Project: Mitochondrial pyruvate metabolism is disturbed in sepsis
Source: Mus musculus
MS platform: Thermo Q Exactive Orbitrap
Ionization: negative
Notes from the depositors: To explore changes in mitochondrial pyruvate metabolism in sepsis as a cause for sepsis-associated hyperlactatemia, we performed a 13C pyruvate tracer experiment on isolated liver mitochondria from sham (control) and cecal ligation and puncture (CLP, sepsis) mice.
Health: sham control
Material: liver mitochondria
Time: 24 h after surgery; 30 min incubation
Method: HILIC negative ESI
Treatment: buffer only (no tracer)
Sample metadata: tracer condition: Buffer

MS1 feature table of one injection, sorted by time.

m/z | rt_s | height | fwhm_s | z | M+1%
116.928 | 46 | 5.5e6 | 2 | - | -
115.920 | 46 | 2.4e6 | 2 | - | -
157.016 | 47 | 8.8e5 | 3 | - | -
100.933 | 48 | 1.3e7 | 3 | - | -
233.866 | 48 | 7.4e6 | 3 | - | -
117.929 | 48 | 7.2e6 | 7 | 1 | 6
99.926 | 48 | 5.0e6 | 3 | - | -
232.869 | 48 | 4.4e6 | 4 | - | -
132.923 | 48 | 4.0e6 | 3 | - | -
114.934 | 48 | 3.0e6 | 8 | - | -
131.944 | 48 | 2.5e6 | 3 | - | -
200.858 | 48 | 2.4e6 | 2 | - | -
118.927 | 48 | 1.8e6 | 7 | - | -
234.864 | 48 | 1.4e6 | 4 | - | -
101.934 | 48 | 1.3e6 | 2 | - | -
230.869 | 48 | 1.3e6 | 2 | - | -
234.867 | 48 | 9.3e5 | 3 | - | -
235.968 | 48 | 6.9e5 | 5 | - | -
201.859 | 48 | 5.9e5 | 2 | - | -
206.843 | 48 | 5.6e5 | 4 | - | -
293.887 | 48 | 5.3e5 | 3 | - | -
133.923 | 48 | 5.2e5 | 3 | - | -
216.853 | 48 | 2.8e6 | 3 | - | -
217.853 | 48 | 6.2e5 | 3 | - | -
174.934 | 49 | 1.2e6 | 10 | - | -
142.944 | 49 | 4.5e5 | 9 | - | -
158.939 | 50 | 1.1e7 | 11 | - | -
159.939 | 50 | 1.3e6 | 11 | - | -
125.024 | 50 | 1.1e6 | 16 | - | -
156.944 | 50 | 6.0e5 | 10 | - | -
235.979 | 51 | 4.6e5 | 9 | - | -
161.045 | 56 | 5.4e6 | 31 | - | -
155.002 | 56 | 2.0e6 | 11 | - | -
131.035 | 56 | 1.8e6 | 48 | - | -
127.040 | 56 | 1.2e6 | 48 | - | -
145.050 | 56 | 6.3e5 | 48 | - | -
141.017 | 58 | 9.0e6 | 13 | - | -
166.072 | 58 | 6.6e6 | 2 | - | -
130.944 | 58 | 4.2e6 | 4 | - | -
472.987 | 58 | 5.6e5 | 3 | - | -
412.965 | 58 | 5.2e5 | 3 | - | -
413.963 | 58 | 5.0e5 | 3 | - | -
297.025 | 58 | 5.9e6 | 6 | 1 | 8
283.009 | 58 | 8.2e5 | 4 | - | -
222.989 | 58 | 6.4e5 | 4 | - | -
118.030 | 58 | 5.0e5 | 42 | - | -
208.983 | 58 | 4.6e5 | 5 | - | -
237.004 | 59 | 6.3e6 | 6 | 1 | 6
101.024 | 59 | 3.1e6 | 48 | - | -
236.006 | 59 | 1.9e6 | 6 | 1 | 8
75.009 | 59 | 1.7e6 | 47 | - | -
122.025 | 59 | 1.7e6 | 44 | - | -
121.029 | 59 | 1.6e6 | 46 | - | -
115.040 | 59 | 1.4e6 | 48 | 1 | 5
296.027 | 59 | 1.4e6 | 6 | - | -
219.991 | 59 | 1.3e6 | 5 | - | -
156.043 | 59 | 1.1e6 | 34 | - | -
417.101 | 59 | 8.4e5 | 7 | 1 | 14
177.040 | 59 | 7.5e5 | 50 | - | -
147.020 | 59 | 7.3e5 | 44 | - | -
112.985 | 59 | 6.7e5 | 9 | - | -
298.022 | 59 | 5.0e5 | 5 | - | -
162.020 | 59 | 4.6e5 | 39 | - | -
158.118 | 59 | 2.6e6 | 33 | - | -
166.087 | 59 | 2.0e6 | 45 | - | -
180.083 | 59 | 9.3e5 | 2 | - | -
202.989 | 59 | 8.0e5 | 7 | - | -
127.001 | 60 | 2.4e6 | 20 | - | -
333.949 | 61 | 1.6e6 | 23 | - | -
180.082 | 62 | 1.3e6 | 10 | - | -
223.019 | 62 | 7.8e5 | 8 | - | -
431.926 | 62 | 5.8e5 | 8 | - | -
201.025 | 63 | 1.2e7 | 20 | 1 | 12
180.083 | 63 | 1.8e6 | 5 | - | -
332.951 | 63 | 1.6e6 | 21 | - | -
187.009 | 63 | 1.0e6 | 20 | 1 | 12
420.930 | 63 | 5.4e5 | 6 | - | -
415.952 | 63 | 5.3e5 | 10 | - | -
381.003 | 63 | 4.9e5 | 6 | - | -
336.969 | 63 | 2.5e6 | 7 | 1 | 11
227.101 | 63 | 1.8e6 | 8 | 1 | 9
299.001 | 63 | 1.3e6 | 7 | - | -
418.972 | 63 | 1.1e6 | 6 | - | -
283.027 | 63 | 8.6e5 | 9 | - | -
163.072 | 63 | 6.3e5 | 10 | - | -
314.111 | 63 | 5.7e5 | 7 | - | -
322.953 | 63 | 4.9e5 | 7 | - | -
142.975 | 64 | 2.3e6 | 10 | - | -
352.942 | 64 | 2.2e6 | 6 | 1 | 9
434.947 | 64 | 1.6e6 | 6 | 1 | 13
516.950 | 64 | 6.5e5 | 5 | - | -
334.946 | 64 | 5.2e5 | 12 | 1 | 26
243.074 | 65 | 2.6e6 | 7 | 1 | 9
120.066 | 65 | 1.8e6 | 12 | - | -
238.993 | 65 | 1.5e6 | 8 | - | -
173.104 | 65 | 1.5e6 | 11 | - | -
254.967 | 65 | 1.3e6 | 6 | - | -
320.995 | 65 | 1.2e6 | 7 | - | -
450.920 | 65 | 1.1e6 | 5 | - | -
532.924 | 65 | 6.9e5 | 5 | - | -
396.978 | 65 | 6.6e5 | 5 | - | -
229.059 | 65 | 5.6e5 | 7 | - | -
153.064 | 65 | 5.2e5 | 9 | - | -
208.118 | 65 | 4.9e5 | 12 | - | -
167.067 | 65 | 4.8e5 | 9 | - | -
338.927 | 65 | 4.5e5 | 6 | - | -
216.135 | 65 | 5.3e6 | 10 | 1 | 10
131.082 | 65 | 2.0e6 | 9 | 1 | 6
266.171 | 65 | 1.3e6 | 9 | 1 | 13
202.119 | 65 | 1.2e6 | 10 | 1 | 10
202.028 | 65 | 7.8e5 | 20 | - | -
244.140 | 65 | 4.8e5 | 10 | - | -
184.136 | 66 | 1.7e6 | 10 | - | -
246.145 | 66 | 7.4e5 | 12 | - | -
273.156 | 66 | 6.9e5 | 10 | - | -
232.129 | 67 | 1.7e6 | 12 | 1 | 9
244.166 | 67 | 3.1e6 | 8 | 1 | 12
272.172 | 67 | 5.6e5 | 8 | - | -
242.150 | 67 | 5.5e5 | 7 | - | -
260.135 | 67 | 5.1e5 | 10 | - | -
147.030 | 67 | 4.5e5 | 8 | - | -
263.096 | 68 | 3.2e6 | 6 | 1 | 13
225.099 | 68 | 5.4e5 | 10 | - | -
154.062 | 69 | 6.4e6 | 10 | - | -
241.093 | 69 | 4.6e5 | 9 | - | -
255.109 | 69 | 7.3e5 | 20 | - | -
258.181 | 70 | 2.1e6 | 20 | 1 | 14
314.978 | 70 | 8.3e5 | 19 | 1 | 10
287.135 | 70 | 5.1e5 | 7 | - | -
253.130 | 71 | 5.7e5 | 27 | - | -
173.104 | 71 | 6.8e5 | 17 | - | -
265.139 | 71 | 5.9e5 | 7 | - | -
286.187 | 71 | 4.9e5 | 20 | - | -
116.928 | 73 | 1.3e7 | 10 | - | -
202.987 | 73 | 1.3e6 | 19 | - | -
221.957 | 73 | 8.1e5 | 8 | - | -
299.004 | 75 | 7.8e5 | 19 | - | -
393.961 | 75 | 5.2e5 | 19 | - | -
148.061 | 75 | 5.7e5 | 32 | - | -
202.989 | 78 | 5.8e5 | 23 | - | -
116.928 | 79 | 1.0e7 | 15 | - | -
294.051 | 82 | 5.1e5 | 23 | - | -
232.975 | 82 | 3.8e6 | 20 | 1 | 7
94.030 | 82 | 1.5e6 | 45 | - | -
232.998 | 82 | 1.0e6 | 21 | - | -
177.968 | 82 | 6.5e5 | 21 | - | -
231.978 | 82 | 5.8e5 | 10 | - | -
249.977 | 84 | 7.4e5 | 25 | - | -
271.939 | 84 | 6.2e5 | 20 | - | -
104.035 | 88 | 5.9e6 | 2 | - | -
242.079 | 88 | 5.3e6 | 2 | - | -
145.062 | 88 | 1.4e7 | 2 | - | -
131.046 | 88 | 1.1e7 | 2 | 1 | 4
103.040 | 88 | 1.7e6 | 42 | - | -
186.038 | 88 | 6.3e5 | 4 | - | -
250.984 | 88 | 5.8e5 | 3 | - | -
220.973 | 88 | 5.1e5 | 5 | - | -
262.023 | 88 | 4.3e5 | 4 | - | -
114.020 | 89 | 1.0e6 | 5 | - | -
195.098 | 89 | 9.9e5 | 3 | - | -
398.118 | 89 | 5.4e5 | 5 | - | -
414.092 | 89 | 5.3e5 | 4 | - | -
124.007 | 89 | 1.4e7 | 2 | 1 | 5
118.051 | 89 | 5.5e6 | 2 | - | -
361.136 | 89 | 4.5e6 | 3 | 1 | 10
471.150 | 89 | 2.8e6 | 3 | - | -
74.025 | 89 | 2.2e6 | 4 | - | -
188.067 | 89 | 1.9e6 | 3 | - | -
302.099 | 89 | 1.7e6 | 4 | 1 | 11
388.147 | 89 | 1.7e6 | 3 | 1 | 15
113.036 | 89 | 1.2e6 | 3 | - | -
573.219 | 89 | 1.1e6 | 2 | - | -
331.126 | 89 | 1.1e6 | 3 | - | -
225.108 | 89 | 9.7e5 | 3 | - | -
243.082 | 89 | 5.7e5 | 3 | - | -
374.029 | 89 | 5.3e5 | 4 | - | -
429.103 | 89 | 4.7e5 | 2 | - | -
202.083 | 90 | 1.0e7 | 3 | 1 | 7
175.072 | 90 | 9.2e6 | 3 | 1 | 6
402.163 | 90 | 4.2e6 | 3 | 1 | 15
284.097 | 90 | 3.1e6 | 3 | 1 | 10
209.114 | 90 | 3.0e6 | 3 | 1 | 7
127.051 | 90 | 2.9e6 | 3 | - | -
161.057 | 90 | 2.6e6 | 4 | 1 | 5
134.046 | 90 | 2.1e6 | 3 | - | -
128.035 | 90 | 2.1e6 | 5 | - | -
291.141 | 90 | 1.7e6 | 3 | 1 | 17
381.108 | 90 | 1.4e6 | 3 | - | -
345.141 | 90 | 1.2e6 | 3 | - | -
227.064 | 90 | 6.9e5 | 4 | - | -
311.108 | 90 | 5.1e5 | 4 | - | -
236.077 | 90 | 5.0e5 | 3 | - | -
272.085 | 90 | 4.5e5 | 3 | - | -
88.040 | 91 | 1.1e7 | 3 | 1 | 3
90.019 | 91 | 3.2e6 | 41 | - | -
332.167 | 91 | 1.8e6 | 3 | 1 | 11
375.152 | 91 | 1.2e6 | 3 | - | -
394.110 | 91 | 9.4e5 | 3 | - | -
264.999 | 91 | 4.9e5 | 3 | - | -
280.102 | 91 | 4.5e5 | 3 | - | -
